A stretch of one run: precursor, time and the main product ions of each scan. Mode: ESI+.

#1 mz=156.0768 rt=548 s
[58.066, 36%]|[69.045, 23%]|[69.071, 8%]|[70.065, 4%]|[86.097, 5%]|[110.071, 91%]|[128.071, 5%]|[156.081, 100%]

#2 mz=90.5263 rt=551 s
[72.081, 100%]

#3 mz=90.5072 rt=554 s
[72.045, 11%]|[72.081, 100%]

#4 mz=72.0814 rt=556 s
[54.034, 2%]|[55.019, 2%]|[55.055, 40%]|[57.058, 11%]|[72.081, 100%]

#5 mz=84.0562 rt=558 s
[56.050, 59%]|[57.054, 100%]|[84.056, 68%]

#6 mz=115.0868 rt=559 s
[56.050, 32%]|[59.037, 49%]|[69.070, 13%]|[70.066, 21%]|[72.081, 25%]|[73.077, 100%]|[74.061, 16%]|[82.053, 11%]|[97.076, 18%]|[115.087, 34%]

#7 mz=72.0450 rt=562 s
[53.039, 6%]|[55.018, 8%]|[55.055, 100%]|[56.050, 5%]|[57.058, 29%]|[72.045, 39%]

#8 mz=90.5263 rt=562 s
[70.066, 8%]|[72.045, 6%]|[72.081, 100%]

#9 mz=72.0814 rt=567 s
[53.039, 2%]|[54.035, 2%]|[55.018, 3%]|[55.055, 38%]|[56.050, 3%]|[57.058, 12%]|[72.081, 100%]

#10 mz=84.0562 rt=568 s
[56.050, 55%]|[57.054, 100%]|[84.056, 48%]

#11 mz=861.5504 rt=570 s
[83.050, 24%]|[107.049, 62%]|[147.080, 14%]|[149.059, 21%]|[163.112, 100%]|[219.174, 11%]|[415.174, 38%]|[471.238, 26%]|[527.300, 25%]|[563.225, 13%]

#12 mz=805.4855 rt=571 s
[83.050, 23%]|[107.049, 68%]|[147.080, 14%]|[149.060, 18%]|[159.080, 6%]|[163.112, 100%]|[415.174, 33%]|[471.237, 22%]|[527.300, 18%]|[563.227, 8%]

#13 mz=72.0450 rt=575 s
[53.039, 4%]|[54.035, 6%]|[55.019, 8%]|[55.055, 100%]|[56.050, 6%]|[57.058, 35%]|[70.066, 5%]|[72.045, 57%]

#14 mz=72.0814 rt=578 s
[54.034, 1%]|[55.019, 2%]|[55.055, 34%]|[56.050, 2%]|[57.058, 11%]|[72.081, 100%]

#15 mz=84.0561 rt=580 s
[56.050, 53%]|[57.054, 100%]|[84.056, 59%]

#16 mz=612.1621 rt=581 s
[73.047, 22%]|[91.058, 46%]|[223.064, 41%]|[225.043, 92%]|[266.998, 16%]|[283.030, 26%]|[285.009, 24%]|[297.082, 22%]|[299.061, 100%]|[355.069, 60%]

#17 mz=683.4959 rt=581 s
[216.137, 5%]|[308.148, 32%]|[335.219, 21%]|[391.281, 7%]|[407.239, 25%]|[519.365, 100%]|[683.497, 74%]

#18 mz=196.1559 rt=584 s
[70.066, 44%]|[72.081, 53%]|[85.076, 47%]|[111.092, 38%]|[112.087, 100%]|[113.107, 39%]|[114.102, 61%]|[138.102, 66%]|[179.129, 45%]|[196.154, 50%]

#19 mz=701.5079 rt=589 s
[301.115, 3%]|[302.171, 3%]|[320.182, 3%]|[347.192, 3%]|[375.189, 15%]|[376.174, 4%]|[431.250, 5%]|[459.320, 25%]|[488.292, 3%]|[701.505, 100%]

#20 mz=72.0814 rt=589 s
[54.035, 1%]|[55.019, 2%]|[55.055, 28%]|[56.050, 2%]|[57.058, 10%]|[72.081, 100%]

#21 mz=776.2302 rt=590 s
[73.047, 37%]|[91.058, 100%]|[114.074, 33%]|[225.043, 43%]|[285.009, 48%]|[299.061, 69%]|[355.069, 60%]|[359.028, 29%]|[371.101, 36%]|[429.088, 25%]

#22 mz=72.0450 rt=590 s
[53.039, 4%]|[55.019, 7%]|[55.055, 100%]|[56.050, 6%]|[57.058, 39%]|[72.045, 40%]

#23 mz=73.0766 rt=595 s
[56.050, 60%]|[56.058, 8%]|[73.077, 100%]

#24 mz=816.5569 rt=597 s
[57.071, 8%]|[265.106, 8%]|[270.149, 23%]|[283.116, 37%]|[288.159, 15%]|[293.173, 24%]|[316.153, 13%]|[532.288, 21%]|[644.411, 32%]|[816.557, 100%]

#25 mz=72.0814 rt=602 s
[53.039, 1%]|[54.035, 2%]|[55.019, 3%]|[55.055, 28%]|[56.050, 2%]|[57.058, 10%]|[70.066, 1%]|[72.081, 100%]

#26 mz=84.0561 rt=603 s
[56.050, 55%]|[57.054, 100%]|[84.056, 69%]

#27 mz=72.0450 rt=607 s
[53.039, 4%]|[55.019, 9%]|[55.055, 100%]|[56.050, 7%]|[57.058, 36%]|[70.066, 5%]|[72.045, 41%]

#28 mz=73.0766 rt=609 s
[56.050, 58%]|[56.058, 7%]|[73.077, 100%]

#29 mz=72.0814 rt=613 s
[55.019, 3%]|[55.055, 27%]|[56.050, 2%]|[57.058, 10%]|[72.081, 100%]

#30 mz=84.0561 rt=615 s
[56.050, 56%]|[57.054, 100%]|[67.030, 5%]|[67.055, 4%]|[84.056, 75%]

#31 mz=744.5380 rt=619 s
[70.948, 11%]|[189.127, 6%]|[216.138, 8%]|[234.148, 6%]|[244.133, 11%]|[280.154, 6%]|[348.141, 8%]|[460.265, 9%]|[572.390, 11%]|[744.535, 100%]

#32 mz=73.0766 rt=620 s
[56.050, 55%]|[73.077, 100%]

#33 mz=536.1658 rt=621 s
[73.047, 18%]|[91.058, 38%]|[114.073, 13%]|[149.045, 19%]|[167.055, 36%]|[281.050, 12%]|[283.030, 16%]|[299.061, 100%]|[344.975, 17%]|[415.036, 17%]

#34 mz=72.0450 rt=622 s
[53.039, 5%]|[55.019, 12%]|[55.055, 100%]|[56.050, 7%]|[57.058, 36%]|[72.045, 34%]

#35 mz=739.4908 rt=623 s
[84.877, 3%]|[120.992, 3%]|[216.137, 4%]|[222.148, 3%]|[236.149, 4%]|[308.150, 17%]|[351.179, 4%]|[463.303, 21%]|[575.425, 45%]|[739.482, 100%]

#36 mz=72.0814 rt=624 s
[55.019, 4%]|[55.055, 29%]|[56.050, 2%]|[57.058, 11%]|[70.066, 1%]|[72.081, 100%]

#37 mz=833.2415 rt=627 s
[73.047, 55%]|[91.058, 100%]|[114.074, 36%]|[167.055, 35%]|[225.043, 29%]|[239.094, 34%]|[299.061, 52%]|[300.061, 28%]|[355.069, 59%]|[356.070, 49%]

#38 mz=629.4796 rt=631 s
[57.071, 29%]|[70.948, 7%]|[174.032, 8%]|[250.062, 58%]|[306.125, 46%]|[362.187, 42%]|[418.250, 71%]|[474.312, 91%]|[530.375, 65%]|[586.437, 100%]

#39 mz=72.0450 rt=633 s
[53.039, 4%]|[55.019, 14%]|[55.055, 100%]|[56.050, 7%]|[57.058, 39%]|[70.066, 5%]|[72.045, 44%]

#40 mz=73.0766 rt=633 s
[56.050, 68%]|[73.077, 100%]

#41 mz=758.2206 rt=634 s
[73.047, 44%]|[91.058, 84%]|[114.073, 29%]|[149.045, 26%]|[167.055, 44%]|[225.042, 31%]|[239.094, 24%]|[299.061, 100%]|[359.028, 27%]|[429.088, 24%]

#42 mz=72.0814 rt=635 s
[53.039, 1%]|[55.019, 4%]|[55.055, 27%]|[56.050, 2%]|[57.058, 10%]|[70.066, 1%]|[72.081, 100%]

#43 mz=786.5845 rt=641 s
[297.207, 3%]|[376.137, 5%]|[432.198, 14%]|[450.209, 17%]|[542.687, 4%]|[544.333, 4%]|[562.332, 29%]|[619.777, 3%]|[674.452, 16%]|[786.582, 100%]

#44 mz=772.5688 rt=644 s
[262.755, 6%]|[335.219, 61%]|[391.280, 37%]|[519.364, 23%]|[772.566, 100%]

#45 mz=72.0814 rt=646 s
[53.039, 1%]|[55.019, 4%]|[55.055, 28%]|[56.050, 2%]|[57.058, 11%]|[70.066, 1%]|[72.081, 100%]

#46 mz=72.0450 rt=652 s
[55.019, 15%]|[55.055, 100%]|[56.050, 7%]|[57.058, 38%]|[70.066, 5%]|[72.045, 39%]

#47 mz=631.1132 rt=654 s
[63.007, 6%]|[66.962, 6%]|[71.070, 6%]|[71.073, 12%]|[77.073, 5%]|[90.977, 8%]|[480.928, 6%]|[524.065, 7%]|[631.113, 100%]

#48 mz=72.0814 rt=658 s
[55.019, 5%]|[55.055, 30%]|[56.050, 2%]|[57.058, 12%]|[70.066, 1%]|[72.081, 100%]

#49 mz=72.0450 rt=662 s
[53.039, 4%]|[55.019, 21%]|[55.055, 100%]|[56.050, 8%]|[57.058, 39%]|[70.066, 5%]|[72.045, 50%]

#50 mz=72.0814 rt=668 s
[53.039, 1%]|[55.019, 5%]|[55.055, 31%]|[56.050, 2%]|[57.058, 11%]|[72.081, 100%]

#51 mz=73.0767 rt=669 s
[56.050, 75%]|[56.058, 11%]|[73.077, 100%]

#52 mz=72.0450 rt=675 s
[55.019, 20%]|[55.055, 100%]|[56.050, 8%]|[57.058, 41%]|[70.066, 4%]|[72.045, 39%]

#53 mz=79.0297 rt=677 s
[52.019, 100%]|[79.030, 11%]

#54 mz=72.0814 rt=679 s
[53.039, 1%]|[55.019, 6%]|[55.055, 29%]|[56.050, 2%]|[57.058, 11%]|[70.066, 2%]|[72.081, 100%]

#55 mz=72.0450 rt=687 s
[55.019, 21%]|[55.055, 100%]|[56.050, 8%]|[57.058, 35%]|[70.066, 5%]|[72.045, 39%]

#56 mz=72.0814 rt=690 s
[55.019, 6%]|[55.055, 30%]|[56.050, 2%]|[57.058, 11%]|[70.066, 1%]|[72.081, 100%]

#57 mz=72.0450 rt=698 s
[55.019, 23%]|[55.055, 100%]|[56.050, 7%]|[57.058, 39%]|[70.066, 4%]|[72.045, 37%]

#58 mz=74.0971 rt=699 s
[56.050, 40%]|[57.034, 3%]|[74.097, 100%]

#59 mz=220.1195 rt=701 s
[95.061, 58%]|[97.077, 50%]|[111.092, 66%]|[136.087, 62%]|[137.082, 74%]|[177.113, 62%]|[178.109, 60%]|[179.093, 96%]|[203.130, 60%]|[220.118, 100%]

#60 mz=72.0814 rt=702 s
[53.039, 1%]|[55.019, 7%]|[55.055, 28%]|[56.050, 2%]|[57.058, 11%]|[70.066, 2%]|[72.081, 100%]

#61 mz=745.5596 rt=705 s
[286.780, 3%]|[409.183, 12%]|[438.783, 2%]|[521.307, 14%]|[525.931, 3%]|[633.426, 5%]|[690.948, 3%]|[745.556, 100%]

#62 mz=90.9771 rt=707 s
[65.039, 100%]|[67.963, 93%]

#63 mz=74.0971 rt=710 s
[56.050, 30%]|[57.034, 2%]|[57.071, 1%]|[74.097, 100%]

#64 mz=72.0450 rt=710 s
[55.019, 21%]|[55.055, 100%]|[56.050, 6%]|[57.058, 37%]|[70.066, 5%]|[72.045, 39%]

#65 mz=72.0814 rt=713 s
[55.019, 6%]|[55.055, 31%]|[56.050, 2%]|[57.058, 12%]|[70.066, 2%]|[72.081, 100%]

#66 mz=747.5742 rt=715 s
[60.980, 1%]|[85.076, 6%]|[317.902, 1%]|[337.301, 1%]|[393.186, 2%]|[411.199, 5%]|[523.326, 11%]|[588.376, 1%]|[635.449, 14%]|[747.572, 100%]

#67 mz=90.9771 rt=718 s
[65.039, 100%]|[73.084, 66%]

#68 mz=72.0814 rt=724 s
[53.039, 2%]|[55.019, 2%]|[55.055, 35%]|[56.050, 3%]|[57.058, 11%]|[72.081, 100%]

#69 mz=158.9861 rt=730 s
[76.933, 37%]|[84.960, 100%]|[100.025, 13%]|[102.971, 15%]|[110.009, 12%]|[117.960, 68%]|[128.019, 57%]|[135.970, 15%]|[151.035, 19%]|[158.986, 13%]

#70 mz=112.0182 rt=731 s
[79.997, 5%]|[88.005, 7%]|[89.002, 100%]|[98.008, 63%]|[112.018, 7%]

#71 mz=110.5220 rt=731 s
[72.938, 7%]|[77.999, 14%]|[87.004, 100%]|[88.005, 18%]|[96.010, 11%]|[97.010, 9%]|[99.014, 5%]

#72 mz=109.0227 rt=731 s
[70.942, 4%]|[77.002, 13%]|[86.007, 100%]|[95.012, 12%]|[98.014, 9%]|[109.023, 6%]

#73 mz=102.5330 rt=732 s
[56.966, 100%]|[79.018, 57%]|[88.024, 17%]

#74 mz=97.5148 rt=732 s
[56.943, 8%]|[56.965, 100%]

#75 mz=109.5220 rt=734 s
[72.938, 4%]|[77.999, 14%]|[87.004, 100%]|[96.010, 9%]

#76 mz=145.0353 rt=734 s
[62.930, 43%]|[103.956, 14%]|[121.966, 100%]|[122.019, 26%]

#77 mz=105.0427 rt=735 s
[60.958, 100%]|[79.055, 4%]|[81.015, 8%]|[90.020, 8%]|[93.024, 10%]|[105.045, 6%]

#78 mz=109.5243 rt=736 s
[77.999, 10%]|[87.004, 100%]|[96.010, 10%]

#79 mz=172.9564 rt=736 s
[90.904, 28%]|[99.004, 30%]|[104.009, 7%]|[122.019, 100%]|[131.930, 21%]|[132.004, 40%]|[145.035, 13%]|[149.940, 27%]|[150.014, 97%]|[172.956, 8%]

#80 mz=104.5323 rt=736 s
[60.958, 100%]|[72.010, 10%]|[81.015, 35%]|[90.020, 17%]

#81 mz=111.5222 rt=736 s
[56.965, 14%]|[60.045, 5%]|[70.942, 5%]|[77.013, 7%]|[78.999, 4%]|[79.018, 5%]|[88.005, 100%]|[89.002, 47%]|[97.010, 44%]|[98.008, 22%]

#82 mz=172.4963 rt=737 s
[90.904, 24%]|[99.004, 30%]|[122.019, 100%]|[130.966, 10%]|[131.930, 16%]|[132.004, 36%]|[145.035, 16%]|[148.977, 11%]|[149.940, 26%]|[150.014, 94%]

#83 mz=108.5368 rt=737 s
[70.942, 5%]|[77.002, 14%]|[86.007, 100%]|[95.012, 11%]

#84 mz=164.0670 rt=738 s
[72.938, 29%]|[82.014, 20%]|[100.025, 100%]|[113.964, 56%]|[118.035, 27%]|[123.040, 26%]|[131.974, 16%]|[140.030, 8%]|[141.024, 13%]|[154.990, 11%]

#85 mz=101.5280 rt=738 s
[56.965, 100%]|[70.013, 22%]|[79.018, 52%]|[88.024, 11%]

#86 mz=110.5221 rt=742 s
[72.938, 7%]|[77.999, 15%]|[87.004, 100%]|[88.005, 19%]|[96.010, 10%]|[97.010, 9%]

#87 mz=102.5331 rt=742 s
[56.965, 100%]|[70.013, 11%]|[79.018, 37%]|[88.024, 20%]

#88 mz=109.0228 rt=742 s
[77.002, 11%]|[86.007, 100%]|[95.012, 10%]|[98.014, 9%]

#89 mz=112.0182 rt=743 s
[56.966, 11%]|[70.942, 12%]|[77.013, 15%]|[88.005, 8%]|[89.002, 100%]|[98.008, 60%]

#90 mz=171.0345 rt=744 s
[78.998, 5%]|[88.953, 100%]|[97.008, 17%]|[106.963, 18%]|[120.024, 8%]|[124.974, 5%]|[129.979, 7%]|[130.008, 13%]|[147.990, 6%]|[148.018, 12%]

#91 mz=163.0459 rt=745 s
[80.946, 7%]|[84.960, 4%]|[116.966, 13%]|[122.019, 7%]|[138.034, 7%]|[139.982, 20%]|[140.030, 100%]|[163.046, 52%]

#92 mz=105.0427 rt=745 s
[60.958, 100%]|[70.009, 8%]|[79.055, 23%]|[81.015, 7%]|[87.100, 9%]|[90.020, 6%]|[95.049, 8%]|[102.030, 5%]|[105.045, 11%]

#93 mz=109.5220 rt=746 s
[77.999, 12%]|[87.004, 100%]|[96.010, 13%]

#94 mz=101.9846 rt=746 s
[56.965, 100%]|[70.013, 16%]|[79.018, 58%]|[88.024, 23%]

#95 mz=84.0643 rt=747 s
[56.050, 100%]|[67.055, 7%]

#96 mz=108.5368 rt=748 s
[56.966, 5%]|[67.055, 5%]|[70.942, 4%]|[77.002, 13%]|[86.007, 100%]|[95.012, 13%]

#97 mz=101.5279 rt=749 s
[56.965, 100%]|[70.013, 22%]|[79.018, 57%]|[88.023, 14%]

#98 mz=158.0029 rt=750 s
[78.998, 24%]|[97.008, 66%]|[106.992, 61%]|[112.112, 4%]|[120.024, 4%]|[125.003, 100%]|[130.008, 8%]|[148.018, 9%]

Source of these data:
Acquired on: Q Exactive Plus
Extract: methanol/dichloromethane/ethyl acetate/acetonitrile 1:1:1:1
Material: backyard soil
Method: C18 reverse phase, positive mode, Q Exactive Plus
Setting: city: Mustang
State: OK
Data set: Universtiy of Oklahoma USA soils 2019
